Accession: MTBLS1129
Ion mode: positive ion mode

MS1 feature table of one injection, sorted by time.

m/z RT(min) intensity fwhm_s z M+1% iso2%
416.244 2.68 5.5e3 2 - - -
648.548 2.68 5.4e3 2 - - -
459.246 2.68 4.5e3 2 - - -
406.711 2.68 4.5e3 2 - - -
345.848 2.68 4.4e3 2 - - -
541.948 2.68 4.3e3 2 - - -
572.977 2.68 3.6e3 1 3 91 -
809.669 2.68 3.5e3 2 - - -
578.560 2.68 3.4e3 2 - - -
461.520 2.68 3.2e3 3 2 44 -
706.226 2.68 3.2e3 2 - - -
809.927 2.68 3.2e3 3 - - -
578.060 2.68 1.1e4 2 - - -
577.809 2.68 9.5e3 2 2 86 -
462.649 2.68 8.0e3 2 - - -
462.451 2.68 6.1e3 2 - - -
704.343 2.68 5.8e3 3 2 67 -
462.850 2.68 4.4e3 2 - - -
639.876 2.68 3.3e3 3 2 69 -
325.399 2.69 1.8e4 2 - - -
272.186 2.69 1.5e4 2 - - -
649.283 2.69 1.2e4 2 - - -
814.917 2.69 9.2e3 2 2 87 -
445.843 2.69 9.0e3 2 - - -
336.193 2.69 4.2e3 3 - - -
499.293 2.69 3.3e3 2 - - -
417.450 2.69 1.5e4 2 2 46 -
215.125 2.69 1.5e4 4 - - -
417.703 2.69 1.3e4 2 - - -
556.264 2.69 9.7e3 2 3 91 -
378.874 2.69 8.0e3 2 3 58 -
683.019 2.69 7.6e3 2 3 128 -
537.612 2.69 5.0e3 2 3 83 -
672.351 2.69 4.5e3 2 2 105 -
409.723 2.69 3.5e3 4 - - -
522.007 2.69 3.3e3 2 - - -
554.539 2.70 1.9e4 2 - - -
563.525 2.70 1.3e4 2 2 43 -
147.091 2.70 1.3e4 4 1 12 -
563.273 2.70 1.2e4 2 2 75 -
